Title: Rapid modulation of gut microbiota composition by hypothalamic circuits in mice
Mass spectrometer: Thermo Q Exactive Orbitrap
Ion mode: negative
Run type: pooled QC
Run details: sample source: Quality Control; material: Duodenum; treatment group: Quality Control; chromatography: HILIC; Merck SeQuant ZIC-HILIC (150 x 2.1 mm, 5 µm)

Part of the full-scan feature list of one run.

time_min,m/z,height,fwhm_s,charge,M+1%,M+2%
23.69,260.916,1.9e5,55,-,-,-
23.69,182.982,9.3e4,19,-,-,-
23.69,148.940,8.2e4,23,-,-,-
23.69,277.906,7.9e4,58,-,-,-
23.69,116.908,4.1e4,35,-,-,-
23.69,249.892,3.3e4,64,-,-,-
23.69,243.009,3.2e4,19,-,-,-
23.69,176.844,3.1e4,39,-,-,-
23.69,194.990,2.6e4,29,-,-,-
23.74,226.910,3.4e5,55,-,-,-
23.74,146.925,2.6e5,51,-,-,-
23.74,247.893,1.8e5,51,-,-,-
23.74,228.905,1.5e5,48,-,-,-
23.74,136.896,7.2e4,45,-,-,-
23.74,190.950,6.6e4,55,-,-,-
23.74,98.026,6.3e4,190,-,-,-
23.74,294.896,5.0e4,87,-,-,-
23.74,388.841,4.8e4,19,-,-,-
23.74,182.901,4.2e4,45,-,-,-
23.74,165.930,3.3e4,22,-,-,-
23.80,91.027,4.3e5,19,-,-,-
23.80,148.920,1.3e5,32,-,-,-
23.80,262.911,8.1e4,42,-,-,-
23.80,182.920,5.4e4,22,-,-,-
23.80,340.860,5.0e4,32,-,-,-
23.80,345.894,4.2e4,48,-,-,-
23.80,279.902,3.9e4,48,-,-,-
23.80,289.068,3.7e4,90,-,-,-
23.80,245.902,3.6e4,22,-,-,-
23.80,250.887,2.9e4,19,-,-,-
23.80,194.083,2.4e4,26,-,-,-
23.85,216.881,1.9e5,29,-,-,-
23.85,342.855,5.0e4,29,-,-,-
23.85,268.919,3.1e4,35,-,-,-
23.85,135.922,2.5e4,19,-,-,-
23.91,328.904,7.7e4,51,-,-,-
23.91,197.907,3.0e4,45,-,-,-
23.96,163.915,5.9e4,58,-,-,-
23.96,199.891,4.0e4,42,-,-,-
23.96,138.861,3.9e4,80,-,-,-
